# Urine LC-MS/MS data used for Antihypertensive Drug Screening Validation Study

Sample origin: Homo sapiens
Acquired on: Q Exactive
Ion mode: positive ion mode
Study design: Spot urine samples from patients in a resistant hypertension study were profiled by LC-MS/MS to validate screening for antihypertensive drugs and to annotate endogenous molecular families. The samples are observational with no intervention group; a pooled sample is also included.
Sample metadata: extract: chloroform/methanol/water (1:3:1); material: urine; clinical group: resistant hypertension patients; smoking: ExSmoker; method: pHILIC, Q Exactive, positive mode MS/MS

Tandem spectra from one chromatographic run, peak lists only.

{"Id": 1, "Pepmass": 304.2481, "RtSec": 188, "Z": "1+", "MZ": [53.0028, 55.0548, 69.0700, 83.0851, 91.0544, 111.1163, 199.1685], "RelativeIntensity": [62, 112, 776, 31, 40, 1000, 131]}

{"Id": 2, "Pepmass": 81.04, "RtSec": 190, "MZ": [53.9978, 54.0343, 63.8881], "RelativeIntensity": [387, 1000, 23]}

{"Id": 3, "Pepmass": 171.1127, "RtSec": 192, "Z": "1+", "MZ": [55.0547, 57.0574, 72.0445, 83.0851, 84.0810, 89.0707, 100.1125, 108.0805, 110.0838, 125.1075, 154.0867, 171.1131], "RelativeIntensity": [86, 107, 279, 23, 66, 110, 89, 72, 30, 1000, 27, 716]}

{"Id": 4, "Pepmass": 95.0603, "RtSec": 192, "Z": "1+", "MZ": [53.9978, 54.0343, 55.0419, 67.0294, 68.0496, 95.0601], "RelativeIntensity": [1000, 808, 25, 23, 29, 262]}

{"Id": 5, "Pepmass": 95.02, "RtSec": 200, "MZ": [53.9978, 54.0343, 67.0289], "RelativeIntensity": [1000, 672, 25]}

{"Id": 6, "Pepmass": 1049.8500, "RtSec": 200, "MZ": [73.0283, 89.0054, 91.0015, 105.0008, 115.0212, 117.0174, 143.0162, 144.0195, 145.0109, 161.0269, 329.2133, 330.2191, 331.2165, 332.2138], "RelativeIntensity": [62, 369, 107, 23, 153, 24, 1000, 229, 339, 68, 151, 135, 96, 24]}

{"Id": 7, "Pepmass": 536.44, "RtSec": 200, "MZ": [55.0183, 56.0215, 57.0222, 57.0700, 63.0066, 73.0283, 89.0054, 91.0015, 91.0576, 92.0045, 98.0353, 106.9963, 115.0203, 117.0170, 118.0203, 143.0165, 144.0193, 145.0110, 146.0147, 147.0176, 164.0257, 167.0537, 299.0610], "RelativeIntensity": [1000, 216, 47, 56, 35, 47, 141, 443, 136, 134, 25, 97, 34, 189, 54, 201, 149, 878, 332, 52, 32, 41, 113]}

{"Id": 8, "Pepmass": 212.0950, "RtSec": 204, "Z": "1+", "MZ": [53.0023, 58.0653, 59.0494, 70.0649, 72.0806, 86.0960, 88.0755, 89.0596, 90.0914, 98.9839, 123.0109, 141.0211, 168.0681, 195.1232, 212.0959], "RelativeIntensity": [16, 124, 20, 9, 100, 5, 41, 8, 80, 5, 119, 10, 35, 5, 1000]}

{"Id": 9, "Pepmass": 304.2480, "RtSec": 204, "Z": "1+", "MZ": [53.0023, 55.0545, 69.0701, 91.0543, 111.1165, 199.1688], "RelativeIntensity": [51, 103, 603, 32, 1000, 137]}

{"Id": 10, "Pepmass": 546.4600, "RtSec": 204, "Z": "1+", "MZ": [55.0183, 72.9136, 73.0283, 89.0054, 97.0811, 115.0215, 143.0164, 179.0544, 460.0404], "RelativeIntensity": [811, 51, 53, 377, 56, 65, 1000, 64, 74]}

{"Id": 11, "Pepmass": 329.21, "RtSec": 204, "MZ": [52.0210, 55.0183, 87.0264, 89.0054, 98.9838, 108.9468, 115.0215, 128.8419, 143.0163, 178.1985, 191.8809, 251.1845], "RelativeIntensity": [26, 1000, 37, 254, 552, 36, 188, 32, 321, 42, 49, 49]}

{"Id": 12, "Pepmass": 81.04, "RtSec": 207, "MZ": [53.9978, 54.0343, 55.0171, 57.0688], "RelativeIntensity": [333, 1000, 106, 56]}

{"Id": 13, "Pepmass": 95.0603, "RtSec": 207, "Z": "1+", "MZ": [53.9978, 54.0343, 95.0601], "RelativeIntensity": [1000, 688, 131]}

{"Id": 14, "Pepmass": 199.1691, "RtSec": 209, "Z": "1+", "MZ": [53.0023, 55.0547, 69.0700, 71.0492, 111.1164, 158.1549, 193.9573], "RelativeIntensity": [109, 116, 1000, 21, 770, 46, 25]}

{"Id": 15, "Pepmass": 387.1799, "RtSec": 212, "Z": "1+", "MZ": [53.0389, 65.0387, 67.0544, 69.0335, 79.0545, 91.0543, 93.0699, 95.0496, 103.0544, 105.0701, 106.0734, 113.0602, 119.0496, 121.0646, 131.0704], "RelativeIntensity": [85, 104, 40, 83, 98, 341, 118, 42, 70, 1000, 34, 53, 676, 93, 23]}

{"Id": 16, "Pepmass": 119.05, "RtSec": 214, "MZ": [65.0387, 91.0543, 119.0493], "RelativeIntensity": [270, 1000, 447]}

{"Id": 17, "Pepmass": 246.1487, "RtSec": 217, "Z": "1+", "MZ": [94.0649, 111.0442, 146.0602, 158.0965, 186.0910, 204.1023, 246.1488], "RelativeIntensity": [361, 1000, 211, 28, 168, 168, 159]}

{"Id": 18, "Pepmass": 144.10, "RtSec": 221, "MZ": [58.0651, 62.9293, 84.0810, 132.1429, 144.1013], "RelativeIntensity": [110, 22, 131, 23, 1000]}

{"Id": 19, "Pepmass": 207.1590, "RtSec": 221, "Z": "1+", "MZ": [53.0023, 55.0544, 57.0701, 59.0494, 62.9184, 71.0492, 73.0650, 83.0600, 83.0858, 89.0596, 91.0544, 101.0964, 105.0703, 107.0604, 111.0443, 118.9611, 119.0486, 124.0869, 133.0859, 139.0533, 148.0870, 151.0977, 161.1724, 165.1131, 166.0975], "RelativeIntensity": [49, 256, 350, 33, 30, 65, 34, 65, 32, 1000, 175, 72, 135, 39, 42, 30, 76, 233, 167, 39, 41, 136, 33, 196, 52]}

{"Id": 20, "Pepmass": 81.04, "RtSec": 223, "MZ": [53.9978, 54.0343, 60.9111, 70.0383], "RelativeIntensity": [415, 1000, 24, 20]}

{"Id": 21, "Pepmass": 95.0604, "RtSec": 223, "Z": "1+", "MZ": [53.9978, 54.0343, 67.0289, 67.0544, 95.0600], "RelativeIntensity": [1000, 616, 21, 31, 136]}

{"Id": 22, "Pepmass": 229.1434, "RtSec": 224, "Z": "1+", "MZ": [55.0544, 67.0544, 70.0650, 83.0493, 95.0856, 113.0602, 141.0910, 151.0748, 169.0853], "RelativeIntensity": [183, 56, 23, 1000, 76, 65, 148, 59, 22]}

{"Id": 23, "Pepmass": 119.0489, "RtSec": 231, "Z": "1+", "MZ": [65.0389, 67.0544, 72.9987, 91.0545, 119.0486], "RelativeIntensity": [330, 41, 39, 1000, 434]}

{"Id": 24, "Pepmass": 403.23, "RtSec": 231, "MZ": [63.0038, 65.0387, 66.0865, 82.1147, 91.0543, 92.0573, 105.0703, 119.0497, 120.0529, 123.9270, 129.0182, 185.0815, 237.1130, 238.1170], "RelativeIntensity": [29, 35, 27, 28, 283, 124, 32, 1000, 497, 27, 32, 32, 49, 139]}

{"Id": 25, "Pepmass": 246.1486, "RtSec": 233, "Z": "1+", "MZ": [83.0492, 94.0650, 111.0442, 146.0603, 158.0965, 186.0903, 204.1023, 222.8729, 246.1487], "RelativeIntensity": [29, 355, 1000, 205, 31, 210, 148, 21, 198]}

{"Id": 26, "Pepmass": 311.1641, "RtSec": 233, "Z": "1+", "MZ": [65.0387, 67.0544, 91.0543, 105.0703, 109.0656, 115.0543, 116.0628, 119.0496, 130.0502, 131.0856, 141.0703, 142.0780, 157.1012, 175.1116, 292.1490, 304.0827], "RelativeIntensity": [149, 38, 636, 127, 21, 26, 28, 1000, 28, 199, 40, 147, 195, 289, 22, 22]}

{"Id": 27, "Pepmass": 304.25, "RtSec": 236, "MZ": [53.0027, 55.0548, 69.0700, 83.0851, 111.1164, 199.1688, 227.0904], "RelativeIntensity": [60, 118, 766, 34, 1000, 111, 84]}

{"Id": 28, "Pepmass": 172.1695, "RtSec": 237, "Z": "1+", "MZ": [53.0023, 57.0702, 60.0445, 64.0686, 74.0964, 116.1068, 130.1588, 172.1693], "RelativeIntensity": [15, 99, 181, 7, 19, 220, 171, 1000]}

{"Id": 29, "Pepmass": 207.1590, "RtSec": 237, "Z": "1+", "MZ": [53.0023, 55.0547, 57.0702, 59.0495, 73.0645, 89.0596, 101.0965, 105.0703, 124.0868, 131.1060, 133.0859, 151.0960, 165.1131], "RelativeIntensity": [49, 22, 99, 217, 1000, 316, 51, 22, 48, 50, 49, 26, 30]}

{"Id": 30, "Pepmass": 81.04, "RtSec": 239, "MZ": [53.9977, 54.0343], "RelativeIntensity": [307, 1000]}

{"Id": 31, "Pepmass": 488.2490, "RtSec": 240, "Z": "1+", "MZ": [66.0467, 85.0286, 91.0543, 94.0415, 115.0542, 117.0702, 122.0355, 137.0592, 141.1275, 145.0637, 163.0754, 177.0910, 179.0701, 259.1710, 277.1778], "RelativeIntensity": [21, 23, 20, 130, 23, 53, 152, 1000, 36, 73, 37, 456, 90, 20, 82]}

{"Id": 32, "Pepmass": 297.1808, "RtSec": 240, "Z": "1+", "MZ": [56.0498, 67.0544, 81.0696, 83.0600, 84.0445, 94.8977, 116.0533, 129.0669, 130.0501, 147.0769, 151.1118, 214.9755, 239.1168], "RelativeIntensity": [54, 190, 208, 88, 1000, 52, 91, 88, 798, 184, 104, 59, 82]}

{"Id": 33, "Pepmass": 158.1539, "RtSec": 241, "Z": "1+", "MZ": [50.9983, 53.0027, 57.0702, 59.0494, 72.0810, 102.0911, 158.1530], "RelativeIntensity": [11, 14, 180, 12, 15, 375, 1000]}

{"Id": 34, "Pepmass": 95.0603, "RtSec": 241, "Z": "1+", "MZ": [53.9978, 54.0343, 67.0544, 68.0497, 95.0601], "RelativeIntensity": [1000, 687, 20, 33, 181]}

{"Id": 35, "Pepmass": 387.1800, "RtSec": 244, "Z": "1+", "MZ": [53.0390, 65.0388, 69.0336, 79.0545, 81.0337, 83.0492, 91.0544, 93.0700, 95.0496, 103.0546, 105.0702, 119.0497, 121.0646], "RelativeIntensity": [76, 36, 64, 109, 21, 21, 122, 88, 31, 77, 1000, 177, 112]}

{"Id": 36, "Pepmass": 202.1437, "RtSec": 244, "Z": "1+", "MZ": [55.0543, 62.0601, 97.1002, 102.0919, 114.1281, 156.1383, 160.1334], "RelativeIntensity": [94, 23, 23, 64, 1000, 163, 262]}

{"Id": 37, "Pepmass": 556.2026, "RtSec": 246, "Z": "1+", "MZ": [53.0390, 91.0542, 93.0700, 103.0545, 121.0645], "RelativeIntensity": [80, 151, 125, 155, 1000]}

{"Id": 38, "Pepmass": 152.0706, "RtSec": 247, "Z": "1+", "MZ": [65.0388, 92.0497, 110.0598, 138.0554, 152.0712], "RelativeIntensity": [190, 98, 1000, 261, 153]}

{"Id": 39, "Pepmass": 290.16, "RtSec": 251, "MZ": [89.0380, 91.0543, 103.0545, 115.0542, 117.0702, 125.0599, 143.0486, 159.0452, 171.0429, 195.0657, 201.0559, 213.0749, 249.9542], "RelativeIntensity": [21, 31, 22, 1000, 20, 22, 225, 25, 123, 242, 886, 116, 21]}

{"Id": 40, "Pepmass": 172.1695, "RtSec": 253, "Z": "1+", "MZ": [50.9279, 53.0023, 55.0543, 57.0702, 60.0445, 62.9293, 67.0541, 69.0700, 72.0439, 74.0964, 89.9398, 107.9506, 109.1013, 116.1068, 121.9655, 130.1589, 172.1693], "RelativeIntensity": [6, 27, 9, 107, 200, 25, 49, 7, 8, 28, 9, 12, 43, 216, 10, 180, 1000]}

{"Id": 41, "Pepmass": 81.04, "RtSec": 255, "MZ": [53.9979, 54.0344, 63.0906, 72.9768, 76.9174, 77.9475], "RelativeIntensity": [404, 1000, 23, 23, 22, 22]}

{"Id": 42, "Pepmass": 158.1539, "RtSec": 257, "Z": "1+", "MZ": [53.0027, 57.0702, 59.0494, 70.0649, 72.0810, 74.0964, 98.0960, 100.0754, 102.0910, 158.1530], "RelativeIntensity": [36, 211, 31, 31, 59, 19, 63, 21, 382, 1000]}

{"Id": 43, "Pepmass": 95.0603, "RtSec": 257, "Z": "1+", "MZ": [53.9978, 54.0343, 67.0289, 95.0601], "RelativeIntensity": [1000, 735, 22, 116]}

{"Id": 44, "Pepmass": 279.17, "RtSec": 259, "MZ": [53.0389, 57.0700, 65.0387, 79.0539, 83.0607, 84.0446, 91.0543, 93.0572, 106.0651, 107.0732, 108.0804, 120.0803, 121.0280, 132.0809, 136.0754, 143.0829, 144.0652, 148.1125, 149.0229, 162.1275, 174.1271, 176.1429, 191.1541, 192.1382, 193.1705, 233.1631, 237.1583, 279.1708], "RelativeIntensity": [25, 69, 95, 104, 21, 335, 245, 56, 575, 320, 150, 187, 97, 65, 34, 27, 306, 87, 548, 37, 64, 65, 397, 517, 70, 32, 138, 1000]}

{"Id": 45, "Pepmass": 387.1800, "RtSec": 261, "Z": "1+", "MZ": [53.0390, 65.0387, 69.0335, 79.0545, 91.0545, 93.0701, 103.0540, 105.0703, 119.0485, 121.0649], "RelativeIntensity": [91, 27, 72, 90, 173, 99, 86, 1000, 170, 102]}

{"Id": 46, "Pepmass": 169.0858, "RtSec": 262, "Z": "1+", "MZ": [55.0547, 67.0544, 69.0335, 71.9049, 79.0538, 81.0696, 83.0492, 85.0643, 91.0535, 95.0847, 99.0802, 109.0644, 111.0442, 120.9889, 123.0807, 127.0750, 151.0748, 169.0852], "RelativeIntensity": [40, 49, 402, 37, 93, 268, 48, 165, 42, 42, 81, 523, 1000, 43, 503, 682, 204, 657]}

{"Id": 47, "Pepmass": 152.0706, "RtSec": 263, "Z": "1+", "MZ": [65.0388, 92.0497, 110.0598, 138.0555, 152.0710], "RelativeIntensity": [159, 102, 1000, 301, 143]}

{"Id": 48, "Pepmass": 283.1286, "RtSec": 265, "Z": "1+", "MZ": [56.0498, 57.0337, 67.0544, 69.0787, 75.9402, 79.0545, 80.9445, 81.0703, 83.0607, 84.0445, 91.0543, 94.0416, 109.0645, 109.1012, 129.0655, 130.0500, 137.0592, 147.0769, 154.0867, 181.0757, 215.1401], "RelativeIntensity": [39, 29, 56, 22, 25, 61, 22, 26, 54, 536, 60, 48, 1000, 22, 62, 463, 354, 62, 61, 25, 30]}

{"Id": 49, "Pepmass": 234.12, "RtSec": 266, "MZ": [55.0180, 62.9290, 86.0597, 97.0650, 103.0536, 104.0702, 131.0490, 169.8716, 187.8831, 210.8997], "RelativeIntensity": [34, 408, 30, 36, 30, 27, 26, 51, 1000, 498]}

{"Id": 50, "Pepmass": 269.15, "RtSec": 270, "MZ": [53.0023, 55.0544, 56.0499, 65.0387, 67.0545, 79.0539, 81.0698, 83.0601, 84.0445, 91.0544, 93.0700, 95.0856, 101.0713, 106.0650, 123.0807, 129.0652, 130.0502, 140.1075, 147.0769, 209.1189, 252.1236, 269.1507], "RelativeIntensity": [31, 111, 80, 32, 328, 82, 154, 150, 1000, 42, 70, 703, 90, 89, 325, 175, 717, 105, 308, 35, 40, 62]}

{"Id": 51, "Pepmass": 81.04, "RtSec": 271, "MZ": [53.9978, 54.0343], "RelativeIntensity": [355, 1000]}
